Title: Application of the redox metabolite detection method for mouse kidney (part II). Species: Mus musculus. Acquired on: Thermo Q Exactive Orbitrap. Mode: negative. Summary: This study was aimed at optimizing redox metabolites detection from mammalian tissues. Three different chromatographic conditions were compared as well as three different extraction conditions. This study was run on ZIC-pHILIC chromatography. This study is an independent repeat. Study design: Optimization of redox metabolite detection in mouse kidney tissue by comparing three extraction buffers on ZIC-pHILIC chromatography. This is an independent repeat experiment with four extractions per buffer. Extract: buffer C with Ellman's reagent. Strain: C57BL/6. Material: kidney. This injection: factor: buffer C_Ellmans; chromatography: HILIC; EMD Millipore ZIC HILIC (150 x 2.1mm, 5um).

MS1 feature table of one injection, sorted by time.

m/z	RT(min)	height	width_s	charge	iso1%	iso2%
120.009	3.44	5.5e5	57	-	-	-
155.976	3.44	5.0e5	13	-	-	-
213.466	3.44	4.9e5	10	-	-	-
322.980	3.44	2.0e5	3	-	-	-
109.983	3.46	8.6e5	9	-	-	-
76.970	3.46	8.4e5	134	-	-	-
152.995	3.46	6.5e5	9	-	-	-
290.957	3.46	5.9e5	8	-	-	-
425.103	3.46	4.6e5	9	-	-	-
155.963	3.46	4.4e5	12	-	-	-
431.933	3.46	2.2e5	4	-	-	-
520.963	3.48	3.6e5	6	-	-	-
335.946	3.51	5.9e5	3	-	-	-
113.960	3.51	5.4e5	13	-	-	-
618.957	3.53	8.5e5	13	-	-	-
261.149	3.53	6.9e5	4	-	-	-
92.014	3.53	6.2e5	19	-	-	-
302.967	3.53	3.9e5	6	-	-	-
257.934	3.56	6.8e5	4	-	-	-
229.016	3.56	6.2e5	4	-	-	-
291.949	3.56	6.0e5	3	-	-	-
395.176	3.56	5.7e5	6	-	-	-
138.968	3.58	6.5e5	6	-	-	-
258.548	3.77	5.4e5	6	-	-	-
258.481	4.11	6.3e5	13	-	-	-
395.174	4.33	8.4e5	3	-	-	-
283.264	4.33	6.1e5	18	-	-	-
584.977	4.35	6.9e5	16	-	-	-
266.090	4.35	4.5e5	4	-	-	-
506.948	4.35	8.7e5	10	-	-	-
273.001	4.35	8.7e5	5	-	-	-
282.252	4.35	5.4e5	3	-	-	-
233.985	4.38	8.1e5	4	-	-	-
256.237	4.38	4.1e5	62	-	-	-
417.951	4.38	4.1e5	6	-	-	-
395.030	4.38	3.4e5	6	-	-	-
291.974	4.38	3.2e5	7	-	-	-
394.752	4.39	3.0e5	6	-	-	-
117.019	4.40	6.7e5	10	-	-	-
183.971	4.40	5.1e5	6	-	-	-
265.148	4.40	3.5e5	3	-	-	-
198.977	4.42	7.6e5	15	-	-	-
427.940	4.42	6.4e5	15	-	-	-
258.028	4.42	3.5e5	3	-	-	-
432.921	4.42	3.3e5	17	-	-	-
257.872	4.42	2.9e5	12	-	-	-
339.200	4.44	2.5e5	9	-	-	-
352.991	4.45	5.2e5	18	-	-	-
114.936	4.45	3.2e5	7	-	-	-
128.035	4.45	3.0e5	6	-	-	-
115.040	4.45	2.9e5	22	-	-	-
258.019	4.45	2.5e5	4	-	-	-
531.944	4.45	2.2e5	15	-	-	-
260.993	4.47	6.3e5	18	-	-	-
394.757	4.47	2.7e5	13	-	-	-
253.217	4.47	4.4e5	51	-	-	-
325.184	4.47	4.2e5	41	-	-	-
264.161	4.47	4.0e5	3	-	-	-
73.030	4.47	3.8e5	19	-	-	-
395.015	4.47	2.5e5	9	-	-	-
472.942	4.47	2.0e5	6	-	-	-
229.011	4.49	2.4e5	6	-	-	-
171.139	4.50	5.9e5	224	-	-	-
165.019	4.52	7.4e5	70	-	-	-
351.012	4.52	5.7e5	11	-	-	-
428.933	4.52	4.9e5	4	-	-	-
311.169	4.52	4.6e5	13	-	-	-
111.994	4.52	4.6e5	6	-	-	-
222.982	4.52	4.4e5	7	-	-	-
287.041	4.52	2.9e5	6	-	-	-
269.248	4.52	2.0e5	7	-	-	-
277.943	4.52	1.8e5	7	-	-	-
241.217	4.54	3.3e5	16	-	-	-
395.022	4.54	2.1e5	7	-	-	-
372.957	4.54	1.1e5	13	-	-	-
343.968	4.54	8.5e4	6	-	-	-
293.176	4.55	6.7e5	57	-	-	-
197.982	4.55	4.7e5	15	-	-	-
95.014	4.55	3.7e5	32	-	-	-
123.015	4.55	3.4e5	9	-	-	-
379.979	4.55	3.3e5	4	-	-	-
306.019	4.55	3.1e5	4	-	-	-
258.008	4.55	2.6e5	6	-	-	-
174.002	4.57	3.8e5	6	-	-	-
183.000	4.57	3.3e5	18	-	-	-
230.018	4.57	2.6e5	7	-	-	-
84.331	4.57	2.5e5	31	-	-	-
138.002	4.59	8.2e5	61	-	-	-
85.030	4.59	5.2e5	26	-	-	-
196.984	4.59	3.2e5	7	-	-	-
151.040	4.59	1.9e5	6	-	-	-
166.054	4.62	6.1e5	86	-	-	-
200.010	4.62	5.0e5	23	-	-	-
123.999	4.62	3.5e5	32	-	-	-
185.112	4.62	3.0e5	7	-	-	-
116.960	4.62	2.7e5	16	-	-	-
177.979	4.62	2.4e5	10	-	-	-
287.923	4.62	1.8e5	19	-	-	-
277.995	4.62	1.5e5	10	-	-	-
319.003	4.64	8.2e5	23	-	-	-
95.980	4.64	6.0e5	72	-	-	-
173.007	4.64	3.4e5	6	-	-	-
202.987	4.64	2.2e5	6	-	-	-
278.012	4.64	2.2e5	10	-	-	-
140.990	4.64	2.1e5	7	-	-	-
231.012	4.66	3.4e5	16	-	-	-
96.977	4.67	5.9e5	54	-	-	-
181.495	4.67	4.5e5	7	-	-	-
561.991	4.67	3.3e5	18	-	-	-
290.013	4.67	3.1e5	7	-	-	-
84.332	4.67	2.4e5	29	-	-	-
531.944	4.67	2.2e5	4	-	-	-
233.986	4.67	2.1e5	3	-	-	-
187.022	4.67	1.9e5	6	-	-	-
168.003	4.69	5.1e5	22	-	-	-
166.018	4.69	5.0e5	22	-	-	-
339.201	4.69	2.9e5	9	-	-	-
202.029	4.69	2.1e5	6	-	-	-
211.010	4.72	3.3e5	10	-	-	-
416.093	4.72	3.2e5	12	-	-	-
226.008	4.72	2.3e5	7	-	-	-
259.970	4.72	1.7e5	6	-	-	-
256.974	4.74	3.8e5	4	-	-	-
379.978	4.74	3.0e5	4	-	-	-
794.940	4.74	2.9e5	9	-	-	-
170.010	4.74	2.8e5	15	-	-	-
245.982	4.74	1.2e5	6	-	-	-
112.052	4.76	8.9e5	19	-	-	-
458.903	4.76	6.0e5	12	-	-	-
196.040	4.76	5.9e5	26	-	-	-
246.019	4.76	4.2e5	24	-	-	-
228.001	4.76	3.2e5	8	-	-	-
460.901	4.76	2.6e5	21	-	-	-
233.986	4.76	1.5e5	4	-	-	-
384.975	4.78	5.3e5	25	-	-	-
269.039	4.79	8.9e5	11	-	-	-
126.986	4.79	8.2e5	28	-	-	-
237.125	4.79	4.4e5	3	-	-	-
363.017	4.79	3.8e5	12	-	-	-
162.002	4.79	3.3e5	29	-	-	-
228.024	4.79	3.3e5	3	-	-	-
415.099	4.79	1.4e5	13	-	-	-
297.153	4.79	1.1e5	6	-	-	-
76.970	4.81	8.2e5	75	-	-	-
199.170	4.81	7.6e5	168	-	-	-
87.885	4.81	3.2e5	44	-	-	-
123.986	4.81	3.0e5	15	-	-	-
728.999	4.81	2.9e5	13	-	-	-
222.982	4.81	2.6e5	7	-	-	-
264.160	4.81	2.0e5	10	-	-	-
258.091	4.81	1.9e5	16	-	-	-
553.004	4.81	1.9e5	18	-	-	-
201.021	4.81	1.9e5	6	-	-	-
228.205	4.81	1.5e5	10	-	-	-
247.011	4.81	1.4e5	7	-	-	-
295.885	4.81	1.4e5	15	-	-	-
288.917	4.83	6.7e5	73	-	-	-
394.931	4.84	6.0e5	10	-	-	-
116.960	4.84	3.4e5	70	-	-	-
425.989	4.84	3.1e5	15	-	-	-
187.022	4.84	1.7e5	6	-	-	-
134.007	4.84	1.3e5	6	-	-	-
414.096	4.86	6.4e5	25	-	-	-
281.018	4.86	1.6e5	4	-	-	-
257.956	4.86	1.5e5	4	-	-	-
418.942	4.86	1.5e5	9	-	-	-
270.043	4.86	1.3e5	6	-	-	-
320.007	4.86	1.1e5	6	-	-	-
607.063	4.88	2.3e5	5	-	-	-
813.926	4.89	3.2e5	41	-	-	-
282.252	4.89	3.0e5	13	-	-	-
84.009	4.89	2.5e5	35	-	-	-
395.015	4.89	2.4e5	10	-	-	-
201.002	4.89	2.3e5	16	-	-	-
259.970	4.89	2.0e5	4	-	-	-
411.123	4.89	1.8e5	10	-	-	-
244.066	4.89	1.8e5	13	-	-	-
555.021	4.89	1.7e5	4	-	-	-
225.034	4.89	1.6e5	11	-	-	-
154.994	4.89	1.5e5	9	-	-	-
105.019	4.89	1.4e5	7	-	-	-
297.883	4.89	1.3e5	9	-	-	-
290.013	4.89	1.1e5	4	-	-	-
261.996	4.89	9.8e4	7	-	-	-
661.122	4.89	9.7e4	3	-	-	-
319.013	4.91	1.7e5	6	-	-	-
101.061	4.91	3.5e5	259	-	-	-
258.004	4.91	1.9e5	5	-	-	-
272.999	4.91	1.4e5	6	-	-	-
294.180	4.91	1.3e5	10	-	-	-
258.028	4.91	1.3e5	6	-	-	-
247.010	4.91	1.1e5	4	-	-	-
255.044	4.91	9.5e4	6	-	-	-
395.940	4.93	9.0e4	6	-	-	-
265.044	4.94	6.8e5	20	-	-	-
257.963	4.94	4.1e5	4	-	-	-
241.217	4.94	3.3e5	50	-	-	-
101.024	4.94	2.6e5	51	-	-	-
343.967	4.94	1.6e5	6	-	-	-
198.986	4.94	1.5e5	6	-	-	-
